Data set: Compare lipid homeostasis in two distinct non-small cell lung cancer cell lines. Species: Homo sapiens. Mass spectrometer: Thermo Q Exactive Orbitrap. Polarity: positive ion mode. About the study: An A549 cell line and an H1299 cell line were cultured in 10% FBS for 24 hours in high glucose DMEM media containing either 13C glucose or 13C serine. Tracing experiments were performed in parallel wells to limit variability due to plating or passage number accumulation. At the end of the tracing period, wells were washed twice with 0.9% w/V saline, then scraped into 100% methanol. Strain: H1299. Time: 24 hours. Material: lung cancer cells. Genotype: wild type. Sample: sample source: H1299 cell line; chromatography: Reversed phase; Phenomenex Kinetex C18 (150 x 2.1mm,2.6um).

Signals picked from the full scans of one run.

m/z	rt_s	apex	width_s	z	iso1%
815.5990	786	7.2e6	6	-	-
814.5954	786	4.7e6	6	-	-
787.6658	786	3.3e6	6	1	56
761.5794	787	1.3e8	10	1	46
817.6057	787	1.0e7	6	-	-
823.6256	787	4.5e6	6	1	34
813.5919	787	3.7e6	6	-	-
806.5690	787	4.6e7	6	1	52
760.5760	787	3.7e7	11	-	-
764.5608	787	3.2e6	6	1	45
716.5224	788	2.2e7	8	1	44
719.5323	788	6.6e6	6	1	41
726.5558	788	3.5e6	5	1	68
724.5490	788	2.9e6	5	-	-
720.5533	788	1.3e7	6	1	41
764.5224	788	7.5e6	6	1	44
723.5634	788	4.9e6	6	1	49
767.5321	788	2.9e6	5	1	50
730.5872	788	2.8e6	6	-	-
733.5961	788	2.7e6	5	1	62
731.5906	789	2.5e6	6	-	-
793.6058	790	2.3e7	6	-	-
792.6025	790	1.9e7	6	-	-
791.5992	790	1.6e7	6	-	-
789.5927	790	8.8e6	6	-	-
788.5890	790	8.8e6	6	-	-
758.5698	791	1.7e8	11	1	51
782.5691	791	1.3e8	6	1	48
785.5790	791	4.7e7	6	1	50
795.6124	791	2.6e7	6	1	61
794.6091	791	2.1e7	6	-	-
790.5957	791	1.3e7	6	-	-
722.5117	791	1.0e7	6	1	46
799.6255	791	8.6e6	6	1	38
690.5430	791	6.9e6	6	1	37
804.5509	791	4.2e6	6	1	50
725.5219	791	2.5e6	6	1	42
780.5511	791	4.9e6	13	1	48
752.5625	791	2.5e6	6	-	-
750.5566	791	2.5e6	5	-	-
753.5663	792	2.9e6	5	1	55
740.5226	792	3.5e7	5	1	45
743.5324	792	6.8e6	6	1	51
751.5599	792	2.7e6	5	-	-
846.6315	793	3.2e6	5	-	-
845.6284	793	3.4e6	5	-	-
844.6250	793	3.3e6	5	-	-
832.5849	794	6.0e7	6	1	54
835.5948	794	4.3e7	6	1	48
847.6349	794	3.4e6	6	1	58
842.6182	794	3.1e6	6	-	-
843.6216	794	3.1e6	5	-	-
766.5749	794	2.7e6	5	1	48
692.5590	794	6.4e6	6	1	44
703.5959	794	2.6e6	5	1	69
793.5482	796	8.7e6	5	1	45
790.5381	797	1.6e7	6	1	52
825.6415	797	5.6e6	6	1	45
763.6258	797	4.4e6	6	1	36
808.5849	798	1.2e8	7	1	52
811.5947	798	9.0e7	7	1	51
746.5699	798	7.7e7	6	1	46
749.5795	798	3.6e7	6	1	39
821.6282	798	1.2e7	6	1	74
759.6123	798	1.2e7	6	1	59
757.6062	798	1.2e7	6	-	-
819.6216	798	1.0e7	6	-	-
820.6249	798	9.9e6	6	-	-
756.6028	798	9.8e6	6	-	-
758.6085	798	9.5e6	5	-	-
818.6182	798	8.0e6	6	-	-
755.5993	798	7.9e6	7	-	-
754.5956	798	7.6e6	6	-	-
817.6148	798	6.9e6	6	-	-
816.6113	798	5.8e6	6	-	-
752.5896	798	4.2e6	6	-	-
830.5665	798	3.6e6	6	1	49
751.6009	798	5.1e7	6	1	45
776.5717	799	2.9e6	6	-	-
778.5779	799	3.6e6	6	1	79
777.5752	799	2.5e6	6	-	-
784.5851	800	1.3e8	11	1	51
766.5382	800	8.6e7	6	1	49
787.5948	800	8.4e7	9	1	45
769.5482	800	2.6e7	6	1	41
709.5537	800	1.6e7	6	1	43
774.5651	800	2.5e6	5	-	-
742.5385	801	1.6e7	7	1	45
716.5588	801	1.1e7	8	1	43
745.5485	801	4.4e6	8	-	-
788.5199	801	3.0e6	7	1	56
858.6009	801	2.5e6	8	1	53
704.5225	803	3.9e6	9	1	40
727.6055	804	2.5e6	6	-	-
731.6058	804	2.0e7	5	1	44
718.5748	804	1.8e7	7	1	41
721.5847	804	6.6e6	7	1	43
839.6172	804	5.6e6	8	1	43
729.6116	804	3.6e6	7	1	65
728.6078	804	3.2e6	5	-	-
